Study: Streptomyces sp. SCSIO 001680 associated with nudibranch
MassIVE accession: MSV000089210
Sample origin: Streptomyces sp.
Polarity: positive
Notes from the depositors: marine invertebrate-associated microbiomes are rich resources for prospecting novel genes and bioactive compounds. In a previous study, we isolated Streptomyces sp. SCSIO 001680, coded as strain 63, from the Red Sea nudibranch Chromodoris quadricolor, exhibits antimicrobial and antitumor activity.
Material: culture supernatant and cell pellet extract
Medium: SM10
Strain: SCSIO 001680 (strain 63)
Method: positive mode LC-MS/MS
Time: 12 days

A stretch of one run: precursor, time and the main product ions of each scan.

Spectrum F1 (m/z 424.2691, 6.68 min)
Ion m/z    RA
116.1435   45
147.1150   82
206.1951   65
244.1644   46
246.2164   100
318.2276   58
392.2453   163
407.2429   37
422.2878   106
424.2679   999

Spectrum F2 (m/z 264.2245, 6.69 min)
Ion m/z    RA
122.1300   77
134.1249   90
148.1340   51
204.1795   208
246.2166   511
264.2237   999

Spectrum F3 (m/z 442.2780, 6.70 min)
Ion m/z    RA
94.1128    131
121.1460   108
135.1550   28
138.1537   304
172.1376   49
179.1297   52
214.1358   299
215.1407   36
232.0966   23
256.1629   30
273.2240   22
284.1526   35
299.2341   71
317.2422   157
325.2098   75
343.2180   171
351.1857   36
392.2461   111
410.2538   271
424.2686   85
440.2625   48
442.2771   999

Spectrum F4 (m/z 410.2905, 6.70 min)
Ion m/z    RA
110.1353   512
188.1886   62
195.1344   80
209.1478   50
230.2253   166
291.2090   249
319.1997   142
333.2504   493
334.2533   108
361.2420   556
393.2646   999
410.2874   48

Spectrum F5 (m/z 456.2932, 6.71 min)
Ion m/z    RA
230.2252   44
285.2325   61
327.2274   113
347.2275   61
350.2080   100
366.2315   739
375.2204   99
392.2457   320
424.2677   999
456.2910   167

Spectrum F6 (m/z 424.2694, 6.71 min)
Ion m/z    RA
116.1426   86
120.1522   81
147.1138   91
177.1138   65
244.1653   51
246.2181   144
318.2279   101
392.2444   186
424.2678   999

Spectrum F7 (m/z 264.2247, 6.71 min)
Ion m/z    RA
96.1278    63
134.1237   83
162.1448   50
204.1794   222
246.2169   582
264.2238   999

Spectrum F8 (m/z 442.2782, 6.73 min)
Ion m/z    RA
94.1132    116
121.1460   143
135.1554   26
138.1541   117
147.1144   284
148.1182   22
172.1375   70
179.1299   56
214.1361   356
257.1944   20
273.2229   25
283.2061   27
298.2033   20
299.2343   72
301.2129   85
317.2426   183
325.2104   75
343.2184   197
366.2315   19
392.2445   104
410.2538   215
424.2713   52
442.2773   999

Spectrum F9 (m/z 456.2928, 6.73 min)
Ion m/z    RA
241.1770   38
285.2319   111
311.2325   59
324.1900   94
327.2260   114
347.2287   69
350.2095   98
366.2318   769
375.2206   111
392.2451   331
407.2430   112
424.2686   999
456.2930   160

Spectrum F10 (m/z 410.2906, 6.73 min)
Ion m/z    RA
94.1130    28
110.1356   483
188.1886   105
195.1351   88
221.1443   41
230.2256   188
235.1581   73
291.2092   298
319.1999   132
333.2505   507
334.2534   147
361.2432   565
393.2647   999
408.2747   110
410.2885   40

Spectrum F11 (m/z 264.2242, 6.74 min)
Ion m/z    RA
96.1276    51
134.1240   101
204.1798   199
220.2073   51
246.2175   468
264.2243   999

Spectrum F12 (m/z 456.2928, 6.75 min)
Ion m/z    RA
112.1135   28
230.2258   38
259.2231   32
285.2325   126
295.1939   27
311.2320   42
321.2159   34
324.1887   108
327.2252   117
333.1780   35
338.2383   52
347.2280   70
350.2115   106
364.2523   30
366.2317   861
375.2201   105
379.2509   35
392.2445   353
407.2431   105
424.2679   999
456.2914   108

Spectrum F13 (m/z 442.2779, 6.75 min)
Ion m/z    RA
94.1128    89
121.1465   140
135.1555   71
147.1145   224
172.1366   50
214.1360   292
299.2349   74
317.2420   163
325.2099   75
343.2181   153
392.2450   103
394.2139   36
410.2534   217
423.2716   68
442.2773   999

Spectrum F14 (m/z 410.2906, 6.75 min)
Ion m/z    RA
94.1134    21
110.1354   480
120.1513   34
188.1889   109
195.1344   89
230.2250   203
291.2096   262
319.2002   125
326.2302   65
333.2501   510
334.2527   117
361.2426   512
393.2644   999
408.2740   102

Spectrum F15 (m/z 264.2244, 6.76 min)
Ion m/z    RA
96.1267    65
134.1247   78
148.1339   42
204.1788   167
246.2167   356
264.2238   999

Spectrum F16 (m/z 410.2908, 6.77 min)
Ion m/z    RA
94.1124    24
110.1353   479
188.1887   105
195.1354   84
209.1472   45
230.2254   211
291.2100   250
319.1998   125
326.2293   75
333.2504   502
334.2520   121
361.2419   557
393.2648   999
408.2740   83

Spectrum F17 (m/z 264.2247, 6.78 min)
Ion m/z    RA
96.1272    75
122.1286   63
134.1251   52
148.1343   41
204.1793   145
246.2163   355
264.2238   999

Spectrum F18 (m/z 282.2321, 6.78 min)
Ion m/z    RA
119.1568   45
194.2334   53
236.2342   330
264.2228   337
282.2315   999

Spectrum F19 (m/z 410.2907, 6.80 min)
Ion m/z    RA
95.1198    38
110.1354   570
120.1509   39
182.1322   16
188.1888   127
195.1351   104
209.1473   64
230.2251   259
235.1559   51
249.1707   29
263.1829   18
291.2094   289
319.2001   116
326.2298   67
333.2500   574
334.2531   126
361.2420   608
393.2644   999
408.2740   110

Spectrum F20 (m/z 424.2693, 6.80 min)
Ion m/z    RA
116.1437   78
147.1137   231
204.1798   95
242.1507   62
246.2156   208
286.2076   48
318.2256   112
375.2194   65
392.2441   216
394.2564   79
424.2675   999

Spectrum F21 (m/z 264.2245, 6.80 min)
Ion m/z    RA
134.1247   106
204.1791   232
246.2162   556
264.2235   999

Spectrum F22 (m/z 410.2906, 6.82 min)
Ion m/z    RA
94.1140    28
110.1354   561
120.1512   53
188.1887   113
195.1347   102
209.1474   59
230.2256   239
235.1567   50
249.1704   24
263.1822   16
291.2092   284
319.2006   137
326.2298   70
333.2501   527
361.2416   596
393.2646   999
408.2747   92

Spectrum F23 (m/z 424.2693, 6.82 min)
Ion m/z    RA
147.1144   133
242.1494   78
246.2167   179
284.1895   50
316.2113   131
392.2439   154
394.2596   102
422.2884   115
424.2676   999

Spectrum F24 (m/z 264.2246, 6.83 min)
Ion m/z    RA
109.1277   34
134.1233   102
148.1348   75
204.1790   253
246.2167   574
264.2239   999

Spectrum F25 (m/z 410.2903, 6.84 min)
Ion m/z    RA
94.1132    21
95.1192    31
110.1354   534
120.1508   53
188.1887   121
195.1351   104
209.1483   43
221.1450   43
230.2249   285
235.1561   52
291.2087   283
319.1998   152
326.2300   83
333.2505   540
334.2531   137
361.2419   608
393.2643   999
408.2738   87

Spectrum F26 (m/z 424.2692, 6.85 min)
Ion m/z    RA
120.1509   97
161.1251   152
242.1500   109
246.2166   191
316.2096   132
392.2446   120
424.2684   999

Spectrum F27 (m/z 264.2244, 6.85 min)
Ion m/z    RA
109.1277   35
134.1252   114
148.1335   70
162.1451   57
204.1790   322
246.2167   635
264.2234   999

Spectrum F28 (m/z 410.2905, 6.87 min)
Ion m/z    RA
95.1196    31
110.1354   537
120.1515   49
188.1890   138
195.1356   115
209.1475   55
221.1442   44
223.1237   20
230.2254   265
249.1712   23
291.2094   299
319.1994   147
326.2305   82
333.2499   538
334.2529   145
361.2422   613
393.2646   999
408.2747   104

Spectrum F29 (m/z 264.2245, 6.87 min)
Ion m/z    RA
108.1211   44
134.1242   144
148.1339   94
150.1486   31
162.1449   55
204.1788   318
246.2162   675
264.2236   999

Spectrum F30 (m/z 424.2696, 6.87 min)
Ion m/z    RA
110.1352   85
120.1512   97
161.1251   121
228.2087   57
244.1663   158
246.2170   159
256.2001   41
286.2056   118
318.2266   275
376.2490   56
394.2588   110
424.2672   999

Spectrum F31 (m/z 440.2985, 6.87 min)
Ion m/z    RA
110.1355   376
135.1562   47
177.1136   69
209.1468   139
223.1598   61
235.1579   86
289.1941   154
321.2146   304
331.2348   193
347.2274   104
359.2268   153
363.2564   340
391.2492   291
423.2716   999

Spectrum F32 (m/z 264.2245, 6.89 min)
Ion m/z    RA
109.1278   38
119.1566   21
122.1296   93
134.1243   129
136.1389   57
148.1344   85
150.1494   39
162.1454   48
176.1565   21
190.1679   19
204.1796   310
220.2067   50
246.2166   634
264.2238   999

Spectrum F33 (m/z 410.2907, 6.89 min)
Ion m/z    RA
94.1125    23
95.1199    28
110.1354   460
188.1882   109
195.1348   74
209.1462   55
230.2253   246
291.2088   268
319.1999   134
326.2302   85
333.2498   502
334.2537   117
361.2420   559
393.2644   999
408.2750   109

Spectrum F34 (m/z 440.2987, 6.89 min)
Ion m/z    RA
110.1354   399
138.1545   32
177.1146   48
195.1353   82
209.1479   103
221.1439   96
223.1596   70
235.1569   81
237.1380   33
249.1709   42
289.1933   196
321.2151   299
331.2348   157
347.2277   116
348.2328   34
359.2264   179
363.2566   343
391.2496   289
423.2722   999

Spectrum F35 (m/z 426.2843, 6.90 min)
Ion m/z    RA
120.1512   52
146.1195   77
161.1242   67
174.1405   94
198.1702   69
226.1589   141
230.2269   63
244.1651   491
246.2173   124
256.1985   65
276.1841   69
286.2043   324
300.2193   101
318.2257   784
376.2507   191
394.2599   400
424.2687   300
426.2830   999

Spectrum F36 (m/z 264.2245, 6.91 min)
Ion m/z    RA
109.1282   50
119.1567   28
122.1295   100
134.1240   150
136.1386   59
148.1347   84
150.1491   46
162.1451   73
204.1793   336
246.2166   742
264.2236   999

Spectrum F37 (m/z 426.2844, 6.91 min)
Ion m/z    RA
120.1510   65
146.1193   41
147.1138   36
174.1415   111
186.1371   24
198.1701   69
226.1584   115
230.2255   55
244.1648   481
246.2171   136
256.1995   52
258.2132   47
276.1847   63
286.2043   326
300.2175   94
318.2255   763
376.2513   193
394.2597   404
424.2681   302
426.2828   999

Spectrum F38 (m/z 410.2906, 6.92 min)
Ion m/z    RA
95.1196    23
110.1354   459
120.1516   41
188.1889   107
195.1346   90
209.1471   48
223.1241   17
230.2249   254
291.2093   272
319.1999   120
326.2300   79
333.2503   508
334.2535   127
361.2417   543
393.2644   999
408.2730   120

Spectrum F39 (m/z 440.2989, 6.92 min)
Ion m/z    RA
110.1354   426
147.1143   30
177.1142   47
195.1352   84
221.1435   110
235.1564   59
249.1686   44
289.1923   215
321.2151   291
331.2333   140
363.2567   342
391.2489   281
423.2727   999

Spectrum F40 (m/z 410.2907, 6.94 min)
Ion m/z    RA
94.1128    35
95.1197    35
110.1356   603
120.1506   54
188.1888   147
195.1351   129
221.1440   75
223.1597   29
230.2252   318
235.1569   65
249.1693   28
291.2092   318
304.2161   17
319.2003   153
326.2297   95
333.2503   574
334.2539   131
361.2421   638
393.2651   999
408.2746   119
